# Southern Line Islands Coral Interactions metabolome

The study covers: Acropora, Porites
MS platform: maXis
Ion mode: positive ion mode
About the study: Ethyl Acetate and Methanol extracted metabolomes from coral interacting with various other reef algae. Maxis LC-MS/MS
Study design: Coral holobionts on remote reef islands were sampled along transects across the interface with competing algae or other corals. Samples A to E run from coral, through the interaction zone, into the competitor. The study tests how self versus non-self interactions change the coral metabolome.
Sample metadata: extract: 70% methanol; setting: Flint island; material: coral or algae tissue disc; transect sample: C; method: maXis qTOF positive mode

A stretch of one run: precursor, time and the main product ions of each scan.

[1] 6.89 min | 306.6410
ProductMz:
93.0676 118.9279 136.9336 137.0397 137.0630 139.9134 152.9321 153.0232 154.9428 163.1111 165.0486 179.0862 192.1404 192.9598 198.0504 207.0574 210.9642 211.9605 221.0768 221.1271 224.9406 228.9816 229.9756 262.1998 263.0997 271.0226 274.1673
rel. int.:
44 52 100 62 44 45 42 43 50 40 42 56 52 65 42 44 53 44 50 50 47 62 45 47 44 50 44

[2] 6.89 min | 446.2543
ProductMz:
119.0864 123.0412 135.0826 148.1218 150.0952 157.1050 157.1225 171.0337 177.0916 188.0626 198.0139 225.1376 241.1599 265.1440 266.9229 267.1375 270.9243 275.1503 276.1271 289.1266 293.1644 304.2003 315.2702 328.1170 343.1422 365.1365 367.8951 370.2810 373.2089 383.1792 389.2496 391.8652 407.1404 419.1745 425.9505 430.2084
rel. int.:
44 44 49 54 40 41 47 40 43 73 47 60 49 41 45 42 52 62 100 39 41 42 43 42 46 51 47 40 53 44 38 53 43 42 45 40

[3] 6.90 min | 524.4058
ProductMz:
104.1073 144.1010 174.1376 201.1434 207.0166 222.0425 236.1496 237.1507 247.1325 251.1202 256.3098 258.1132 266.1723 276.0391 276.1581 278.2076 279.2127 310.1598 317.1956 337.2101 341.3143 342.3021 353.2136 374.7832 383.2805 405.2150 420.3539 423.2192 463.4302 483.2349 483.3837 506.3771 506.4259 507.3981 521.2983 522.3938
rel. int.:
8 7 7 10 8 8 100 15 7 7 10 9 9 7 7 16 8 7 7 10 11 7 8 7 8 8 8 8 8 8 7 11 10 11 11 10

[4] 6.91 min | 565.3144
ProductMz:
104.1068 131.0806 132.0668 151.1232 162.0018 189.9914 231.0000 235.1335 249.0016 256.2997 266.1490 271.1171 279.0924 293.1717 294.1765 296.2183 311.1871 321.1239 339.2867 340.2923 348.1293 357.2417 375.3221 377.2386 386.2899 403.2735 444.4332 449.1998 453.0551 457.3269 461.2339 468.3394 474.0249 562.2701 563.3838 565.3221
rel. int.:
15 15 19 19 16 14 20 16 25 15 14 18 18 63 29 20 14 16 100 55 15 14 16 18 17 15 16 20 15 14 15 15 14 21 24 48

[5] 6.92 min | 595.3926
ProductMz:
95.0905 104.1101 110.0971 115.0551 123.0388 135.0014 146.9789 163.1590 167.1465 178.9740 208.8681 221.1503 222.2260 252.1111 254.0837 263.1638 319.2044 323.1994 348.2333 364.1437 373.0121 373.1582 383.1512 386.1490 389.3061 392.1797 404.8057 411.2825 421.2554 491.2519 509.2570 510.7631 531.1360 535.2782 545.4086 592.4049
rel. int.:
58 66 60 66 63 63 66 61 73 64 78 75 64 60 75 75 66 67 66 63 78 85 73 87 81 60 61 60 82 66 97 76 63 94 72 100

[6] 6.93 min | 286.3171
ProductMz:
99.0413 100.9599 103.0565 107.0814 110.9695 112.9914 131.0007 135.1169 136.9321 149.0154 154.0239 158.9710 158.9936 159.0890 160.0066 164.9663 167.0228 175.0680 180.9737 180.9951 187.0944 192.9655 200.1082 200.9283 201.0722 204.0237 215.0337 224.1287 225.1041 228.0340 229.1564 236.0741 241.1190 244.9010 251.1037 284.3326
rel. int.:
20 22 32 25 19 20 100 24 18 21 20 22 18 23 28 18 24 33 20 18 26 24 28 27 24 18 23 24 20 18 20 24 22 20 28 69

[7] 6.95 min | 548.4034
ProductMz:
104.1078 123.0410 136.9345 151.0570 183.1193 184.0737 184.1226 198.2319 207.9944 221.1560 235.1332 236.1496 247.2207 272.2913 278.2084 279.1506 280.1683 293.1669 293.1908 325.0803 331.2020 373.6809 385.8358 397.8358 401.1695 416.2170 421.2222 445.7932 451.2137 458.9409 459.3048 465.2386 486.2898 486.3360 530.3634 546.4264
rel. int.:
100 33 44 54 40 82 35 35 42 35 36 71 37 37 54 67 48 35 48 37 40 69 35 35 37 34 34 34 37 38 53 35 38 34 54 38

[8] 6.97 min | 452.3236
ProductMz:
97.0961 107.1083 127.0043 127.0738 150.1436 163.0700 164.1061 169.0405 185.1152 189.2048 193.0210 217.1140 237.0876 248.1358 252.2690 253.1201 253.1517 271.2186 280.3016 281.3024 281.3345 291.9008 298.3080 305.1288 310.0855 314.8067 323.2136 349.1660 367.1807 370.8855 373.3119 393.1932 419.1867 439.1913 450.2202 450.2587
rel. int.:
25 37 25 22 22 27 25 41 22 24 33 24 24 26 28 26 27 27 100 35 44 24 73 25 24 25 26 43 25 24 24 38 29 24 28 22

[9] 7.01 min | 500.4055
ProductMz:
112.9980 125.1296 130.0233 144.1010 148.9828 149.1262 157.0151 159.0241 162.9432 177.1047 181.0786 233.1117 235.1216 236.1496 237.1522 245.1010 313.1426 337.3488 360.9950 393.8532 395.3171 399.1638 403.2260 406.1889 410.2907 411.2974 421.2069 441.3051 445.2691 480.1115 481.2547 482.3830 483.3890 485.2027 485.4046 497.2700
rel. int.:
4 4 4 9 5 5 5 4 5 5 5 5 5 100 8 4 6 5 6 5 9 5 4 5 5 7 4 5 7 4 5 21 8 6 7 6

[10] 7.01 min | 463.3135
ProductMz:
119.0885 121.0601 122.1047 169.1235 172.0636 181.0839 197.0767 204.1123 205.1287 207.0115 210.1215 217.1290 225.1375 235.1216 248.1359 253.1743 266.2955 278.2054 281.1281 289.1670 295.1507 335.6767 337.1491 347.1835 352.4283 400.2501 401.1496 414.5063 419.1670 428.2732 429.2826 433.2146 437.1797 461.2501 461.2812 461.3275
rel. int.:
58 56 65 62 58 69 56 67 55 53 83 55 62 65 53 53 62 100 53 72 55 67 90 58 56 58 54 60 94 86 62 58 53 69 60 92

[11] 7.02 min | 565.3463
ProductMz:
99.0812 123.1207 125.0228 133.0615 135.1148 162.9813 179.0701 183.0524 206.2019 209.0813 226.9658 237.0114 263.1318 263.2061 271.3368 286.3075 291.1473 292.9087 293.1721 293.2358 295.1953 311.2577 329.2390 345.2430 348.2820 372.6629 379.2426 390.1963 449.2257 479.3224 504.2758 517.2932 522.6075 523.2264 527.5009 563.3770
rel. int.:
21 22 21 19 20 19 22 22 25 27 25 20 20 29 24 22 22 20 100 18 21 20 24 23 19 32 21 18 20 22 20 18 23 18 20 42

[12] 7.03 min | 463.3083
ProductMz:
109.1034 119.0843 121.0996 181.0278 181.1243 186.0809 199.1724 207.0171 208.0324 208.1444 213.1071 215.1687 226.1422 231.1409 253.1080 265.0792 278.2090 279.2123 290.8450 303.0021 306.1700 325.1962 328.9504 335.3051 337.2650 361.2790 375.2497 395.1132 401.1698 415.2809 428.2752 429.2893 460.2629 460.3506 461.2623 463.3077
rel. int.:
10 9 9 10 12 8 9 40 8 8 8 8 11 9 9 8 24 8 8 8 10 9 8 10 8 9 8 9 10 8 26 19 15 11 15 100

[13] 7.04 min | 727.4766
ProductMz:
97.0983 175.1371 249.1404 288.0447 327.2092 333.1910 345.1619 364.2737 365.1859 373.2475 375.2805 376.2473 379.1925 384.1774 386.2633 386.7916 387.2301 390.3107 394.3514 403.2544 421.9633 460.3207 462.2657 464.2362 478.2342 487.2730 509.9189 555.9698 557.3786 559.6552 581.2546 587.9484 598.8910 656.3408 698.0289 724.3487
rel. int.:
100 78 53 64 53 53 69 48 61 47 64 95 70 47 48 58 61 53 50 53 56 56 56 50 63 50 55 63 61 56 64 53 56 59 58 59

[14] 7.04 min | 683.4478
ProductMz:
97.0277 131.0831 150.0148 221.1360 226.9540 267.2622 291.2559 300.1610 303.1588 317.1744 321.0497 336.2023 341.3065 348.1932 350.2723 361.2373 363.2184 371.2584 373.1552 388.2805 388.3079 409.2274 413.0168 414.4985 437.2051 485.1840 485.5611 491.8352 503.7311 505.2779 563.1779 579.2458 605.2935 610.7557 639.2905 681.4074
rel. int.:
55 55 51 58 49 55 62 65 49 51 80 68 100 49 100 51 52 54 57 54 66 58 52 57 69 80 66 54 57 63 52 52 62 54 58 60

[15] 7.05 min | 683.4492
ProductMz:
125.0986 159.1473 164.9388 197.8152 214.1190 219.1693 300.8890 320.2265 322.0776 323.1573 341.2683 341.3087 343.2492 346.2647 347.2172 351.2303 365.1328 377.2534 381.1795 387.2223 390.2871 392.2832 397.1864 406.3201 409.3080 413.2646 426.2959 433.2979 519.1694 521.2939 532.6887 639.2599 639.3102 640.3033 643.2970 679.4399
rel. int.:
74 100 72 71 57 72 62 60 78 69 79 67 64 78 60 59 62 85 57 91 91 59 60 64 66 59 79 83 71 60 59 67 85 64 85 60

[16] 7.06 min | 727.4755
ProductMz:
114.0690 133.0926 166.0987 221.1183 267.1084 268.9690 283.0706 288.0853 288.9271 290.3056 291.2270 349.1856 361.2450 371.2431 373.2437 382.2138 388.2775 389.1555 391.2314 410.2226 418.2267 421.2115 429.3257 448.2986 454.1837 462.2614 462.3000 463.2462 494.3721 505.2019 512.9887 516.3254 540.2858 596.7596 625.0883 639.2599
rel. int.:
63 72 65 51 59 51 51 59 60 57 51 51 68 53 63 57 49 50 63 49 54 49 57 60 51 53 63 49 49 51 78 51 76 100 60 49

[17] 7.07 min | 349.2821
ProductMz:
95.0597 99.9987 109.0648 109.1034 114.0924 117.0687 123.0780 133.0961 137.0561 137.0957 145.0975 161.0966 165.1254 167.1057 173.0494 176.1046 179.1459 179.1689 180.9690 194.1181 202.1015 207.1435 218.1922 233.0937 233.1849 238.1191 247.0714 249.1059 278.0766 293.2105 304.8619 305.1192 307.2366 327.3605 331.2720 346.9725
rel. int.:
39 32 44 39 36 32 48 29 39 55 32 36 35 61 45 32 100 34 32 39 36 30 40 41 42 32 30 46 33 31 36 37 41 44 37 36

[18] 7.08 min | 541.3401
ProductMz:
110.0618 119.0908 132.1060 154.0862 158.9766 181.9959 184.0854 191.0770 239.1613 240.0948 246.1399 248.1361 263.1239 263.1935 267.1930 270.3152 274.1510 275.1273 277.1381 279.1545 280.1881 287.3223 296.1060 301.1434 333.2165 355.1203 371.1549 387.1479 395.4826 414.0044 415.2526 427.2045 455.2282 507.3066 515.3445 541.3329
rel. int.:
18 20 15 15 19 15 17 16 15 15 17 17 29 15 17 30 16 14 16 32 15 16 16 32 15 18 15 16 18 18 15 14 19 17 15 100

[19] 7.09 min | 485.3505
ProductMz:
115.1109 117.0906 119.0496 120.1027 141.0930 177.1075 200.0441 205.1432 210.0957 217.0266 234.1767 234.9174 235.1004 270.3042 275.2924 292.2417 301.1429 302.1366 313.2063 341.3206 342.3059 345.9130 365.1352 369.2287 373.2360 387.2340 389.2510 391.3613 402.1934 406.1813 419.1734 447.2695 471.8531 476.5774 482.3553 483.3601
rel. int.:
50 35 41 49 36 35 43 43 57 42 38 35 51 37 39 35 100 53 39 35 35 36 39 40 42 42 65 48 44 50 37 35 38 40 87 66

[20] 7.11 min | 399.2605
ProductMz:
92.0585 109.1015 113.0619 114.0881 121.0996 123.1185 132.1014 133.0639 133.0937 135.1150 137.0956 149.1360 150.0586 152.1136 161.1311 163.1085 165.0917 167.1082 169.0900 212.9207 215.0139 221.2277 236.9012 243.0893 251.1297 253.1393 255.1767 283.3149 290.9298 301.1519 313.0970 329.8642 337.8866 343.2527 365.3836 397.3098
rel. int.:
73 55 81 56 55 100 70 63 59 49 52 51 52 45 88 60 55 64 62 60 48 62 60 53 62 55 48 47 70 68 49 48 45 47 51 48

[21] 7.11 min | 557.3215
ProductMz:
177.0916 207.9893 224.1055 244.1330 249.0743 263.1707 267.1928 271.3209 278.2216 279.1546 280.1646 284.1430 286.0888 286.3113 290.2052 291.2309 292.0885 294.1740 301.1369 302.1424 343.1827 363.1197 367.1281 399.8642 446.7574 448.2310 465.2357 469.3358 475.2876 485.8022 497.4034 501.3478 541.2066 554.4119 554.8861 555.3408
rel. int.:
23 21 18 19 17 22 18 17 18 72 22 20 17 42 22 41 21 17 100 34 18 22 19 17 24 18 18 18 17 20 18 21 20 19 21 18

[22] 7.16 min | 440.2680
ProductMz:
103.0527 120.0810 122.0585 134.0620 137.1351 149.0600 149.1019 150.0667 150.1000 151.0818 155.1205 163.1160 166.0883 168.0536 181.1268 184.0501 185.0396 187.0348 187.0757 188.0679 192.1347 202.1283 220.1366 221.1121 227.1097 248.1270 249.1338 261.1790 280.0912 290.9397 293.1866 324.1953 339.2890 354.2465 363.8821 377.2761
rel. int.:
10 13 13 11 10 100 10 20 11 10 12 11 20 12 10 11 34 26 14 12 12 15 14 10 10 10 12 13 12 11 14 10 10 10 11 10

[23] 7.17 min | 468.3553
ProductMz:
97.1040 98.9825 110.9739 115.0765 133.1051 141.1661 143.0904 151.0719 155.0064 159.1169 179.0674 190.1342 199.9143 199.9678 205.0592 221.0854 225.0743 233.1267 268.2933 273.1003 281.1379 286.3073 294.3168 294.3648 295.3188 312.3242 316.1928 388.8723 389.1235 407.1801 411.1899 413.2994 419.1953 443.3211 465.3006 466.2469
rel. int.:
12 12 11 13 12 12 12 13 11 11 14 10 12 12 12 11 14 12 11 12 11 17 100 14 18 22 11 11 11 11 11 12 11 17 16 12

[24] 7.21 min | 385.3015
ProductMz:
109.0617 111.0431 114.0944 119.0885 120.0744 121.0403 124.0011 125.0628 133.0683 136.9381 145.1045 149.1189 157.0674 165.9600 167.1029 167.1199 177.0172 179.0461 181.0489 183.1250 187.1029 188.1061 188.1498 210.9676 216.0949 236.1266 238.9240 243.9400 253.1362 261.1146 264.9655 270.3126 311.2962 325.1132 325.3358 383.2489
rel. int.:
63 64 78 66 69 66 70 58 86 100 56 72 73 63 63 75 70 58 92 70 58 63 56 69 80 61 86 59 70 63 73 63 67 70 78 56

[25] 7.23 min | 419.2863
ProductMz:
98.0321 98.9881 109.0639 109.0992 111.0453 127.0340 142.0639 149.0874 171.0652 172.1211 175.0685 177.0915 185.0127 207.0975 233.0632 244.8799 250.1366 262.1160 267.1375 291.2252 293.1382 301.6696 302.7006 302.8288 310.1668 313.7594 317.1742 333.1781 334.1794 355.2101 359.2238 363.2145 371.2122 391.2075 401.3022 417.2573
rel. int.:
26 30 28 26 27 29 25 30 34 34 25 26 34 32 27 28 28 28 32 39 100 38 32 27 30 30 26 36 28 27 25 28 26 28 30 26

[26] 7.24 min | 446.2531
ProductMz:
133.0844 135.0802 146.1107 154.9370 155.1129 157.0923 158.0917 164.0425 165.0867 169.0380 173.1357 188.0635 202.0304 204.0525 204.0809 212.0675 236.1265 300.1743 302.1603 319.1904 334.4050 337.2755 344.1452 349.2831 359.2120 385.1995 386.2666 388.2131 394.2282 403.1938 411.6622 429.4857 432.3091 436.9963 440.7739 443.3260
rel. int.:
42 45 43 47 45 58 67 46 61 51 52 40 46 39 38 52 49 41 39 41 55 47 38 39 48 48 43 38 46 39 38 48 49 42 40 100

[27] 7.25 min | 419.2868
ProductMz:
95.0886 103.1355 118.0028 136.9277 142.0590 148.0756 161.0256 161.9893 181.1025 182.0493 194.0872 196.1891 196.9984 207.0887 209.1214 235.9339 237.1583 245.0821 249.1243 250.1431 250.1774 261.1563 291.2214 293.1374 307.1069 308.1437 319.1818 320.2081 325.1634 331.1881 332.8382 333.1639 350.9277 375.3339 403.2657 417.2997
rel. int.:
55 57 60 94 87 100 58 52 58 61 58 55 62 49 60 58 60 52 58 91 96 53 53 61 49 62 57 51 64 49 60 60 65 49 51 51

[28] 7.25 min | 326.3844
ProductMz:
97.0060 103.0506 109.1004 109.9906 119.0146 119.0892 124.0011 133.0981 136.9301 142.9880 145.0469 148.0731 184.2012 185.2047 185.2237 186.2217 187.2309 196.0664 200.2408 201.9455 210.9964 211.1670 211.9255 213.0017 214.2559 222.1431 243.1603 247.9038 254.1282 261.1466 262.9734 271.0911 275.1433 286.2987 287.3218 319.2793
rel. int.:
12 10 16 14 10 15 12 14 16 12 14 11 9 12 13 100 12 14 9 16 10 11 10 13 11 13 13 16 12 14 9 12 11 14 11 17

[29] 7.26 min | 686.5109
ProductMz:
134.0919 135.1149 161.0534 167.9865 253.1203 253.3198 293.1745 312.0023 332.1631 337.1110 342.0807 346.2752 347.2759 391.2757 395.1575 402.2592 406.3010 409.2308 410.2138 413.2661 419.2854 420.2105 421.7010 483.2430 496.2138 505.2726 528.2551 561.1760 572.2296 572.3937 585.1661 621.6336 628.7849 630.4128 637.3982 670.9727
rel. int.:
68 68 67 59 71 61 62 82 62 100 59 56 68 61 61 56 56 58 64 58 59 88 62 67 80 65 58 70 59 65 59 85 65 61 61 71

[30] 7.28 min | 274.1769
ProductMz:
99.0455 105.0647 109.1012 118.9219 120.0875 127.1122 135.1173 136.9317 138.9498 140.9251 144.8170 148.9561 154.9410 172.9079 174.9421 177.1153 179.9742 180.9956 185.0505 190.9420 190.9640 194.9904 195.9830 198.9279 209.9946 214.9949 217.0879 223.0876 225.9535 228.9763 231.1376 234.9517 243.1605 251.9029 272.1967 274.1738
rel. int.:
12 10 13 40 12 12 13 100 11 11 10 10 63 12 11 12 12 10 11 11 11 17 10 10 11 11 12 12 14 19 11 13 10 19 16 10
